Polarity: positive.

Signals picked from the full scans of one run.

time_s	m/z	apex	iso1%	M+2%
1063	581.578	5.4e1	-	-
1063	549.511	4.9e1	-	-
1063	551.536	4.8e1	-	-
1063	627.566	4.6e1	-	-
1063	598.535	2.7e1	-	-
1063	528.556	2.6e1	-	-
1063	529.439	2.6e1	-	-
1063	273.174	2.5e1	-	-
1063	530.471	2.2e1	-	-
1063	497.487	1.7e1	-	-
1063	170.104	1.3e1	-	-
1064	553.541	5.3e1	-	-
1064	658.638	5.2e1	-	-
1064	574.531	4.9e1	-	-
1064	525.512	2.8e1	-	-
1064	708.525	2.2e1	-	-
1064	447.363	1.6e1	-	-
1064	577.412	1.6e1	-	-
1064	380.343	1.5e1	-	-
1064	335.287	1.4e1	-	-
1064	475.398	1.4e1	-	-
1064	637.655	5.5e1	-	-
1064	536.519	5.4e1	-	-
1064	561.518	5.2e1	-	-
1064	724.701	5.1e1	-	-
1064	629.578	4.8e1	-	-
1064	698.643	4.1e1	-	-
1064	512.517	3.6e1	-	-
1064	547.493	3.3e1	-	-
1064	495.472	2.3e1	-	-
1064	147.990	2.0e1	-	-
1064	504.449	2.0e1	-	-
1064	366.326	1.5e1	-	-
1065	687.650	4.9e1	-	-
1065	716.695	4.5e1	-	-
1065	685.621	4.5e1	-	-
1065	722.711	4.2e1	-	-
1065	510.509	3.3e1	-	-
1065	508.487	3.2e1	-	-
1065	357.274	3.2e1	-	-
1065	493.454	2.6e1	-	-
1065	695.662	3.8e1	-	-
1065	571.501	3.5e1	-	-
1065	730.706	3.5e1	-	-
1065	406.334	2.8e1	-	-
1065	570.602	2.8e1	-	-
1065	498.497	2.5e1	-	-
1065	527.541	2.3e1	-	-
1065	703.704	2.3e1	-	-
1065	544.488	1.9e1	-	-
1066	615.555	5.2e1	-	-
1066	670.623	4.5e1	-	-
1066	691.687	4.4e1	-	-
1066	656.622	3.9e1	-	-
1066	557.491	3.2e1	-	-
1066	511.503	2.3e1	-	-
1066	685.444	2.2e1	-	-
1066	399.320	1.9e1	-	-
1066	569.476	1.8e1	-	-
1066	702.538	1.6e1	-	-
1066	754.731	1.5e1	-	-
1066	513.413	1.4e1	-	-
1066	560.520	5.3e1	-	-
1066	575.529	4.8e1	-	-
1066	718.697	4.7e1	-	-
1066	546.502	4.6e1	-	-
1066	639.559	3.3e1	-	-
1066	555.564	2.8e1	-	-
1066	440.362	2.5e1	-	-
1066	490.431	2.2e1	-	-
1066	443.345	2.2e1	-	-
1066	786.730	2.0e1	-	-
1066	583.500	2.0e1	-	-
1067	548.521	4.7e1	-	-
1067	505.450	2.7e1	-	-
1067	491.444	2.1e1	-	-
1068	549.521	4.7e1	-	-
1068	413.275	2.9e1	-	-
1068	521.488	2.7e1	-	-
1069	612.652	2.8e1	-	-
1069	406.800	5.1e1	-	-
1069	156.996	4.6e1	-	-
1069	107.966	4.1e1	-	-
1070	399.824	2.9e1	-	-
1070	108.965	2.8e1	-	-
1070	126.971	3.4e1	-	-
1070	360.813	3.0e1	-	-
1070	362.801	2.5e1	-	-
1071	124.961	3.8e1	-	-
1071	130.012	2.2e1	-	-
1072	256.915	4.2e1	-	-
1072	458.742	2.6e1	-	-
1072	245.875	3.7e1	-	-
1072	139.471	1.9e1	-	-
1073	353.838	4.2e1	-	-
1073	214.899	2.6e1	-	-
1073	253.912	5.0e1	-	-
1073	429.743	3.3e1	-	-
1073	314.820	3.0e1	-	-
1073	397.752	2.6e1	-	-
1073	348.797	1.8e1	-	-
1074	293.862	4.4e1	-	-
1074	137.966	1.7e1	-	-
1074	274.871	5.4e1	-	-
1074	201.983	4.7e1	-	-
1074	174.958	3.9e1	-	-
1074	133.932	3.6e1	-	-
1074	442.758	1.4e1	-	-
1075	294.866	2.5e1	-	-
1075	129.955	1.7e1	-	-
1075	167.989	1.1e1	-	-
1075	277.865	1.1e1	-	-
1075	225.890	1.0e1	-	-
1075	126.968	2.9e1	-	-
1076	156.970	4.7e1	-	-
1076	100.509	2.5e1	-	-
1076	291.869	1.7e1	-	-
1076	204.975	1.1e1	-	-
1076	299.906	3.4e1	-	-
1076	127.460	1.5e1	-	-
1077	110.522	3.9e1	-	-
1077	176.978	1.8e1	-	-
1077	102.015	1.6e1	-	-
1077	122.967	1.3e1	-	-
1077	276.894	1.9e1	-	-
1077	127.973	1.9e1	-	-
1077	208.421	1.1e1	-	-
1078	180.993	1.7e1	-	-
1078	261.879	1.2e1	-	-
1078	163.995	1.6e1	-	-
1079	259.894	5.4e1	-	-
1079	597.648	1.8e1	-	-
1079	127.457	1.8e1	-	-
1079	247.872	1.8e1	-	-
1079	148.471	1.4e1	-	-
1079	449.792	1.3e1	-	-
1079	137.987	3.9e1	-	-
1079	256.898	3.4e1	-	-
1079	512.825	3.3e1	-	-
1079	406.795	2.3e1	-	-
1079	109.023	2.0e1	-	-
1079	285.897	1.9e1	-	-
1079	224.003	1.0e1	-	-
1080	148.477	1.3e1	-	-
1080	112.521	1.0e1	-	-
1080	263.870	3.9e1	-	-
1080	141.003	1.8e1	-	-
1080	185.925	1.8e1	-	-
1080	334.786	1.5e1	-	-
1080	125.476	1.1e1	-	-
1080	435.737	1.1e1	-	-
1081	155.991	2.1e1	-	-
1081	136.464	2.1e1	-	-
1081	242.895	2.1e1	-	-
1081	127.967	1.6e1	-	-
1081	206.437	1.3e1	-	-
1081	245.864	1.1e1	-	-
1082	112.961	4.7e1	-	-
1082	126.963	2.3e1	-	-
1082	276.900	2.3e1	-	-
1082	318.801	2.3e1	-	-
1082	140.999	1.3e1	-	-
1083	172.966	1.4e1	-	-
1083	171.999	5.4e1	-	-
1083	305.898	1.7e1	-	-
1084	453.791	5.6e1	-	-
1084	131.974	2.1e1	-	-
1084	285.895	1.8e1	-	-
1084	289.888	1.2e1	-	-
1085	117.939	3.7e1	-	-
1085	160.970	1.1e1	-	-
1085	193.929	1.0e1	-	-
1085	318.805	2.3e1	-	-
1086	112.964	5.0e1	-	-
1086	480.725	3.6e1	-	-
1086	494.804	1.0e1	-	-
1087	143.966	4.2e1	-	-
1087	140.960	1.5e1	-	-
1087	481.715	1.3e1	-	-
1087	248.869	1.7e1	-	-
1088	218.873	1.6e1	-	-
1088	238.372	1.2e1	-	-
1088	127.460	1.2e1	-	-
1088	334.869	1.0e1	-	-
1089	264.878	1.9e1	-	-
1089	217.863	1.3e1	-	-
1089	138.988	1.3e1	-	-
1089	187.961	1.1e1	-	-
1089	263.869	3.9e1	-	-
1089	247.874	2.1e1	-	-
1089	126.968	2.1e1	-	-
1089	125.973	1.1e1	-	-
1090	244.876	3.1e1	-	-
1090	303.892	3.0e1	-	-
1090	230.889	1.0e1	-	-
1090	275.890	2.6e1	-	-
1090	156.971	2.5e1	-	-
1091	303.886	2.8e1	-	-
1092	481.729	1.0e1	-	-
1092	108.965	1.2e1	-	-
